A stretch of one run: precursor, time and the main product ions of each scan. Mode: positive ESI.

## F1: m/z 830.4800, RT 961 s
191.0639(48)
194.9824(80)
196.9586(89)
218.9819(50)
235.0828(105)
239.0987(83)
240.9774(77)
247.1379(169)
248.1473(63)
255.1243(79)
273.1720(59)
279.1126(81)
283.0314(341)
284.0267(160)
285.0370(466)
289.2079(65)
291.1708(717)
292.1768(257)
299.1318(112)
317.2036(97)
323.1558(47)
327.0408(122)
328.0942(66)
329.0647(165)
335.2020(384)
336.2140(133)
343.1633(52)
370.9940(57)
373.1412(69)
417.1669(61)
686.3457(111)
687.3309(202)
811.8572(53)
812.5056(903)
813.4877(999)
830.4922(101)

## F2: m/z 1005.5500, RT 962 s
251.1295(75)
252.1148(31)
387.3151(80)
493.3316(379)
494.3301(295)
502.3904(33)
503.2784(58)
504.3663(84)
508.4198(30)
528.3305(78)
535.3627(255)
536.3344(320)
641.4564(37)
653.2034(42)
704.8712(29)
721.5191(32)
745.6563(93)
773.3146(33)
777.3432(313)
778.4679(999)
779.2768(49)
780.4818(65)
819.5846(238)
820.4930(690)
868.8880(33)
869.5151(47)
880.4718(32)
887.6985(50)
916.4673(30)
959.4071(57)
964.2436(30)
969.6712(36)
970.6106(45)
975.6790(132)
987.4342(280)
988.5600(585)

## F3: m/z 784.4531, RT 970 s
175.1165(31)
183.9998(65)
191.1044(43)
193.0286(34)
194.9760(104)
209.0673(33)
211.0663(26)
235.0538(79)
239.0078(102)
247.1500(160)
253.0687(31)
255.0690(51)
273.1604(53)
279.1709(67)
283.0269(650)
289.2540(47)
291.1694(678)
299.1380(58)
317.1879(85)
323.2360(38)
327.0461(214)
335.2050(350)
343.1926(39)
371.0558(93)
379.2237(41)
415.0963(82)
423.2956(31)
459.1929(53)
503.2787(40)
511.3799(26)
599.4322(35)
641.3016(282)
724.5408(43)
725.5889(35)
766.5311(38)
767.4569(999)

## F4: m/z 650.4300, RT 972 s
146.9933(49)
165.0263(47)
191.0396(78)
192.0333(33)
209.0579(46)
210.0351(31)
211.0681(25)
235.0682(283)
236.0631(149)
237.0645(39)
247.1578(57)
248.1725(51)
253.0821(28)
255.0941(42)
256.1168(26)
279.0758(127)
280.1086(82)
291.2005(280)
292.1924(349)
293.1985(64)
317.2071(31)
318.2029(49)
323.1133(65)
324.1561(59)
335.2271(141)
336.2276(223)
337.2251(45)
380.2259(26)
424.2701(26)
505.2675(119)
506.2681(305)
507.2620(100)
631.5562(34)
632.4409(999)
633.4241(498)
650.4283(33)

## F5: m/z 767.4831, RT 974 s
239.1369(121)
252.1643(117)
283.1437(101)
292.1665(110)
296.1783(431)
310.2536(152)
340.2049(289)
354.2324(114)
383.2895(95)
384.2556(225)
396.2912(112)
427.3171(188)
428.2762(129)
440.3175(441)
441.3180(104)
456.3482(96)
471.3501(324)
472.3233(171)
484.3821(372)
515.3534(241)
528.4147(510)
544.3980(106)
559.3037(192)
572.4305(195)
588.4295(161)
603.3837(101)
616.4843(999)
619.3903(145)
632.4399(173)
633.4211(245)
647.4419(138)
660.5170(213)
676.5001(505)
691.4596(98)
704.4927(183)
750.5105(296)

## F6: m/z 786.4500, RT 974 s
184.0327(390)
195.0012(46)
197.0072(95)
235.0783(63)
241.0624(101)
247.1684(137)
255.1727(47)
273.1735(36)
279.1785(50)
283.0110(139)
284.0651(56)
285.0340(427)
289.2269(40)
291.1863(577)
292.1634(85)
293.1693(42)
299.2151(57)
317.2062(82)
323.1375(49)
327.0993(34)
328.1656(35)
329.0745(149)
335.2136(321)
336.2148(68)
373.0865(70)
379.2526(47)
385.2504(37)
417.2396(42)
423.3102(38)
461.1766(37)
467.2475(34)
601.5074(43)
642.3817(41)
643.2901(266)
768.5313(169)
769.4417(999)

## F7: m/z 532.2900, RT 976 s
271.1801(21)
359.1807(21)
360.1807(38)
389.2670(241)
390.2679(338)
391.2416(999)
391.8855(50)
486.3425(161)
487.3544(50)
515.3196(28)

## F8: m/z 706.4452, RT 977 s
184.0127(200)
184.9303(21)
249.0682(38)
291.2054(68)
335.2708(32)
615.4008(61)
617.5189(80)
633.4616(23)
653.4635(32)
670.4134(24)
671.4460(480)
688.4777(61)
689.4519(999)

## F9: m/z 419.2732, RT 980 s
159.0336(27)
363.1560(999)
401.1765(141)

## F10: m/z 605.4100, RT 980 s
165.0164(23)
191.0307(30)
209.0480(36)
235.0477(125)
236.0685(53)
247.1459(24)
265.1649(26)
279.0928(52)
280.1005(29)
291.1926(103)
292.1751(114)
335.1968(71)
336.2218(97)
461.2109(126)
462.2122(186)
587.4506(133)
588.4169(999)

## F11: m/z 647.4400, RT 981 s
147.0305(23)
165.1000(21)
191.0432(32)
209.1495(23)
235.0919(158)
247.1728(39)
255.1954(23)
279.0849(62)
291.2324(258)
317.2772(29)
323.1271(38)
335.2269(140)
379.3032(23)
505.2588(189)
584.3895(21)
587.4423(512)
629.5708(54)
630.4557(999)
631.4355(556)

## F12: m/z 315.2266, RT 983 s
89.0633(76)
117.0372(999)
120.9830(80)
133.0271(270)
165.0526(277)
177.0489(96)
187.0809(102)
193.0681(151)
195.0012(74)
209.0820(467)
221.0680(35)
227.1556(88)
233.1795(35)
245.1353(135)
253.1120(45)
259.1049(68)
269.1800(36)
271.1165(66)
287.1852(36)
297.1381(321)

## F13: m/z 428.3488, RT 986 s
242.9801(131)
271.1529(57)
285.1264(30)
297.6747(28)
299.0572(782)
309.1987(34)
318.8886(90)
340.9501(224)
353.1923(42)
355.0279(999)
359.0214(21)
365.3422(28)
372.2779(48)
382.2926(128)
392.3229(44)
393.3806(51)
397.2928(125)
409.7058(40)
410.4052(333)
411.2642(276)
419.4838(21)

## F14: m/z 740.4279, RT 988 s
150.9432(125)
165.0228(35)
175.0414(42)
191.0746(38)
193.0930(29)
195.0036(123)
209.0301(59)
211.0748(30)
235.0918(88)
238.9875(116)
247.1789(169)
253.1093(40)
255.1160(72)
273.1760(62)
279.1161(63)
283.0468(657)
289.2165(47)
291.2018(765)
297.0864(35)
299.1610(66)
317.2147(81)
323.1479(36)
327.0823(218)
335.2225(412)
371.1091(95)
379.2672(46)
385.1814(25)
415.1470(68)
423.2614(37)
459.1910(43)
467.2471(30)
511.3604(25)
597.2828(414)
599.5377(41)
722.7555(60)
723.4152(999)

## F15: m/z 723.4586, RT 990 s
208.0921(97)
239.0987(194)
252.1279(198)
253.0993(97)
283.1354(163)
292.1385(117)
296.1562(577)
310.1908(204)
312.1649(103)
340.1953(428)
354.2181(107)
383.2645(110)
384.2410(221)
396.2742(169)
398.2339(99)
427.2981(265)
428.2712(240)
440.3213(480)
441.2976(166)
471.2990(424)
484.3638(584)
500.3516(101)
515.2949(380)
528.3738(236)
544.3911(153)
559.3564(212)
572.4147(999)
575.3445(145)
588.4120(164)
589.3613(255)
603.3972(139)
616.4547(209)
632.4677(508)
647.4123(150)
660.4264(262)
706.4619(460)

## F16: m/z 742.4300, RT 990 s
152.9625(153)
175.0539(39)
191.0724(33)
197.0034(82)
209.0486(59)
211.0823(35)
235.0945(65)
240.9973(87)
247.1717(150)
253.1078(37)
255.1384(55)
273.1719(48)
279.1266(45)
283.0524(96)
284.0475(61)
285.0502(473)
289.1828(57)
291.1865(568)
292.2084(96)
293.2171(43)
297.1076(37)
299.1439(57)
317.2328(66)
329.0681(151)
335.2070(310)
336.2773(44)
373.1236(56)
379.2729(34)
417.1700(52)
461.2026(36)
467.1744(39)
598.3060(36)
599.2960(330)
601.5665(34)
724.4088(88)
725.4128(999)

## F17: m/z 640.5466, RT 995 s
200.1591(45)
244.2073(290)
419.2472(43)
455.4438(21)
489.2406(21)
553.1865(49)
584.2555(46)
585.2399(33)
605.3112(22)
622.3976(97)
623.3182(999)
624.3229(207)

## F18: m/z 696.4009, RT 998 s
150.9439(301)
165.0346(71)
175.0113(29)
191.0482(44)
193.0486(27)
194.9935(121)
209.0614(79)
211.0793(33)
235.1137(73)
239.0024(117)
247.1484(122)
253.0880(60)
255.1098(65)
273.1705(43)
279.0976(58)
283.0381(509)
289.2119(32)
291.1868(655)
297.0959(47)
299.1389(30)
317.2280(81)
323.1187(27)
327.0427(188)
335.2043(377)
341.1624(37)
371.0965(95)
379.2128(52)
415.1275(45)
423.1438(48)
459.1342(25)
467.3053(22)
511.4029(38)
553.2496(670)
678.6104(58)
679.4148(999)
696.4100(107)

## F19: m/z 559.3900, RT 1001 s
416.2664(48)
417.2545(31)
418.2672(127)
499.3368(150)
542.3121(999)
543.0128(39)

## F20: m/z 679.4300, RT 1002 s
208.0999(61)
239.1052(152)
252.1440(122)
253.1389(55)
266.1738(63)
283.1668(113)
292.1577(88)
296.1972(414)
310.2218(90)
312.2673(55)
340.2327(240)
354.2527(70)
383.3169(90)
384.2533(183)
396.2892(153)
427.3261(218)
440.3323(406)
441.3322(91)
471.3358(267)
484.3695(108)
485.3581(97)
500.3941(68)
515.3385(264)
528.4209(686)
531.3476(242)
544.3989(79)
545.3683(79)
572.4548(113)
573.4067(62)
588.4446(269)
603.3936(129)
616.4266(122)
619.4515(101)
661.4510(108)
662.4891(999)
679.4292(68)

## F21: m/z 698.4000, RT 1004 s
150.9556(35)
152.9570(217)
165.0348(49)
191.0312(29)
196.9872(57)
209.0851(68)
235.1034(54)
241.0270(82)
247.1838(92)
253.1000(33)
255.1060(43)
279.1339(39)
283.0332(56)
284.1034(45)
285.0609(377)
289.3089(29)
291.2063(436)
292.2303(58)
293.2807(30)
297.0708(35)
299.2546(26)
317.2516(52)
323.2405(34)
324.3284(27)
329.0869(140)
335.2213(253)
336.2295(30)
337.2268(25)
373.1110(61)
379.2621(34)
423.2575(35)
554.2525(37)
555.2787(478)
578.4009(23)
600.3701(40)
681.3592(999)

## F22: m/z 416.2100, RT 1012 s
91.0627(41)
117.0371(27)
119.0439(999)
120.0446(649)
126.9917(80)
127.9859(26)
131.0448(21)
133.0202(64)
134.0060(38)
145.0085(28)
151.0141(23)
157.0715(24)
201.1715(20)
234.1227(38)
247.0883(23)
248.0620(27)
277.1292(46)
278.0721(68)
279.0774(28)
280.1194(34)
288.3184(22)
295.0956(170)
296.0801(247)
298.2684(27)
323.1917(31)
341.2115(22)
342.1737(54)
360.2077(34)
388.2090(22)
397.3218(73)
398.2776(189)
399.2927(179)

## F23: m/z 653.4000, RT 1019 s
107.0250(23)
121.0638(45)
151.0143(348)
151.0505(23)
152.0177(35)
165.0895(54)
184.0719(48)
195.0402(23)
219.1724(42)
233.1516(999)
247.2034(63)
248.2068(27)
259.1671(49)
291.2294(75)
292.2327(43)
653.3989(109)

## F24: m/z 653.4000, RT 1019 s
150.9413(174)
165.0251(41)
184.0220(40)
194.9926(48)
209.0323(61)
233.1003(424)
235.0411(21)
238.9930(47)
247.1424(42)
253.0559(24)
259.1119(71)
279.1098(21)
283.0346(184)
284.0493(33)
291.1834(193)
292.1676(71)
317.2018(22)
323.1456(26)
327.0448(83)
335.2195(121)
336.2143(52)
371.0864(21)
379.2077(132)
393.2212(37)
421.2406(56)
435.2220(33)
509.2159(342)
510.2105(167)
511.2721(20)
597.3535(999)
611.3892(24)
635.3727(315)
636.3615(189)

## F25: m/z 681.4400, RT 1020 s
239.0899(144)
252.1349(129)
253.1775(152)
296.1502(331)
297.1749(327)
298.1765(225)
340.2748(175)
341.2400(188)
342.2583(167)
384.3344(158)
385.2493(214)
386.2398(146)
429.3803(232)
440.3942(145)
441.2949(238)
442.3311(405)
472.3498(164)
473.3380(292)
486.4310(166)
516.4070(140)
517.3752(324)
528.4286(165)
529.3743(215)
530.4046(999)
533.3346(224)
545.2007(142)
546.3381(180)
547.3737(214)
561.4394(181)
574.4157(227)
575.3723(156)
590.4240(369)
605.4197(184)
618.4252(271)
663.4328(486)
664.4337(638)

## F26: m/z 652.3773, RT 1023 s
150.9603(406)
165.0161(97)
184.0892(45)
191.1456(34)
194.9972(95)
209.0705(154)
211.0977(32)
233.1694(32)
235.0987(62)
239.0022(90)
247.1540(87)
253.1064(54)
255.1263(29)
259.1373(112)
273.2435(34)
279.1170(44)
283.0485(496)
291.2027(571)
292.1696(30)
297.1487(44)
317.2510(49)
327.0698(223)
335.2426(399)
341.2370(31)
371.0943(51)
379.3222(46)
385.1968(22)
415.2181(32)
423.2868(45)
467.3676(39)
509.2084(999)
510.2367(64)
597.3588(64)
634.5287(72)
635.3767(881)
636.4316(63)

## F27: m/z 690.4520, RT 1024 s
183.9834(298)
219.2188(58)
265.2237(62)
305.1891(101)
333.2890(64)
393.2520(88)
437.2422(75)
447.3403(113)
478.7963(87)
480.4856(61)
499.4506(60)
505.3150(190)
543.3077(69)
549.5455(227)
555.3782(73)
556.3781(93)
561.3508(91)
587.4906(586)
592.5117(124)
599.4701(211)
603.2884(58)
616.4542(112)
617.4027(415)
620.2749(101)
629.3015(75)
630.3700(144)
631.3130(85)
644.4420(110)
646.4556(72)
652.5002(87)
654.2962(226)
655.3539(351)
660.5014(201)
672.2720(962)
673.3568(999)
674.0350(58)

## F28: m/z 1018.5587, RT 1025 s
303.2536(75)
493.4815(342)
512.2590(70)
549.3782(148)
593.4291(92)
601.4612(67)
633.6546(112)
651.4776(71)
686.4573(87)
692.1652(73)
695.4562(123)
705.4254(74)
727.6578(90)
777.5102(999)
831.3716(94)
833.5698(854)
837.1768(144)
854.4308(93)
867.4633(68)
881.5121(158)
882.4510(220)
904.6140(68)
907.6200(63)
918.6445(141)
933.6603(81)
942.5963(127)
958.9671(110)
959.6109(69)
972.4587(161)
973.4022(140)
974.7294(147)
983.5176(231)
1000.0325(295)
1000.7918(544)
1001.5654(529)
1003.2480(98)

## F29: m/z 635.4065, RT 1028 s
208.1307(85)
239.1349(216)
252.1450(217)
253.1240(87)
264.1481(74)
283.1362(107)
292.1677(92)
296.1770(509)
310.1902(203)
312.1915(131)
339.2779(70)
340.2250(442)
378.2121(97)
383.2890(195)
396.3141(265)
424.3250(108)
427.3263(306)
440.3662(186)
441.3437(369)
456.3470(63)
471.3333(712)
484.3651(999)
487.3036(120)
500.3610(110)
501.3149(192)
515.3542(115)
528.3971(181)
529.3854(143)
535.3940(60)
543.3801(61)
544.4138(343)
559.3716(325)
565.4013(104)
572.3930(291)
617.4384(592)
618.4490(830)

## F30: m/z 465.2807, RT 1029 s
167.1209(30)
193.0827(35)
195.0732(22)
237.0776(63)
255.1153(35)
353.1929(120)
363.1661(41)
391.2495(111)
395.2013(23)
409.2256(75)
419.2679(66)
437.2564(999)
447.2462(194)

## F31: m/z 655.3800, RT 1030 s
90.0261(26)
109.0221(43)
121.0639(249)
122.0673(41)
133.0850(40)
135.0795(25)
147.0794(104)
148.0826(22)
149.0949(37)
151.0146(150)
152.0179(44)
153.0115(999)
153.0464(38)
154.0148(84)
163.1105(27)
165.0897(136)
166.0930(31)
197.0374(36)
209.1159(22)
233.1519(51)
234.1554(39)
247.2038(272)
248.2071(110)
259.1674(104)
260.1705(77)
291.2297(167)
292.2330(73)

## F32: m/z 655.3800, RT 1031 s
150.9503(73)
152.9387(424)
165.0337(107)
191.0308(44)
196.9676(95)
209.0405(153)
211.0543(46)
235.0668(65)
241.0082(122)
247.1505(105)
248.1497(44)
253.0472(78)
259.1107(53)
279.0963(52)
283.0692(54)
284.0706(44)
285.0394(508)
286.0178(88)
291.1857(532)
292.1789(199)
297.1079(58)
317.2310(55)
329.0665(219)
330.0677(45)
335.2009(376)
336.2211(161)
373.1025(55)
379.1895(50)
423.2567(43)
510.2450(80)
511.2120(999)
512.2064(382)
598.3653(76)
599.3363(60)
637.3700(974)
638.3504(447)

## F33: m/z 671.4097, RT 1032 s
219.1497(30)
237.0848(82)
259.1227(50)
293.1364(76)
323.2599(80)
379.2242(206)
395.2093(24)
453.2244(39)
559.3167(41)
615.3682(999)
616.0367(52)
633.3727(76)
635.5347(76)
653.4048(201)
654.1873(60)

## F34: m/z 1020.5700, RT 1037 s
209.1106(26)
265.1542(60)
266.1130(103)
328.2872(34)
493.2327(199)
494.3396(271)
495.2768(185)
549.3448(174)
550.3318(386)
551.3987(180)
645.4340(23)
777.5682(117)
778.4430(502)
779.4573(933)
794.5931(21)
795.5577(42)
833.5005(87)
834.5414(340)
835.4800(999)
935.5409(32)
985.5389(54)
1002.8060(152)
1003.5704(472)

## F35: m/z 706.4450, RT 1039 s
184.0049(313)
235.0575(90)
261.1880(28)
279.1733(25)
291.2337(20)
305.1903(109)
323.1874(20)
335.2802(20)
349.2371(58)
521.4055(26)
549.3560(57)
615.3625(57)
633.3414(96)
637.4120(45)
646.5571(20)
655.3796(54)
671.4099(140)
688.4133(145)
689.4628(999)

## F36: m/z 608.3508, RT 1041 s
150.9268(205)
165.0247(91)
194.9953(57)
209.0620(77)
235.0780(32)
239.0060(56)
247.1740(34)
253.0646(67)
283.0486(286)
291.1973(274)
297.0944(22)
327.0564(69)
335.2208(129)
341.1097(20)
371.1164(29)
465.1660(999)
465.7786(31)
552.3489(77)
590.4883(34)
591.3530(460)

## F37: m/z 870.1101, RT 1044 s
339.9428(142)
496.0411(999)
496.6624(43)
514.0511(77)
852.5868(26)
853.2165(211)

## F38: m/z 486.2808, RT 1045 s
233.1499(27)
315.1767(24)
333.2372(999)
334.2402(302)
338.2214(82)
397.2451(24)
415.3147(601)
416.3175(278)
449.3574(20)

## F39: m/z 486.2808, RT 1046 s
297.0710(25)
298.1886(50)
315.0917(34)
333.2229(103)
334.2353(37)
337.2119(273)
338.1904(999)
338.8752(34)
353.1865(75)
354.1816(113)
360.1742(25)
415.3136(385)
416.2966(169)
441.3240(66)
468.3353(24)
469.3020(24)

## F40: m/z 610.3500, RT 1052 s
150.9301(47)
152.9359(212)
165.0113(95)
196.9677(43)
209.0427(89)
235.0603(32)
240.9668(40)
247.1458(33)
253.0797(63)
283.0382(49)
284.0283(32)
285.0292(285)
291.1719(271)
292.1413(45)
297.0916(23)
329.0884(69)
335.2077(124)
355.0645(49)
373.1041(23)
379.2229(24)
465.1576(50)
466.1854(140)
467.1615(999)
467.8002(51)
592.3219(93)
593.3298(521)

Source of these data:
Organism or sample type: Homo sapiens
Instrument: LTQ Orbitrap Velos
Study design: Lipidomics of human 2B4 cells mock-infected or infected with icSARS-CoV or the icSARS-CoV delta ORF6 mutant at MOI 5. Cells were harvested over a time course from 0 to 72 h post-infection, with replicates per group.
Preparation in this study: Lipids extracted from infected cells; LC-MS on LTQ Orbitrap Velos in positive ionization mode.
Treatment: icSARS-CoV delta ORF6 mutant infection
Method: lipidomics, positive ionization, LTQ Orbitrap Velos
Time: 36 h post-infection
Strain: 2B4
Dose: MOI 5
Material: cells
Data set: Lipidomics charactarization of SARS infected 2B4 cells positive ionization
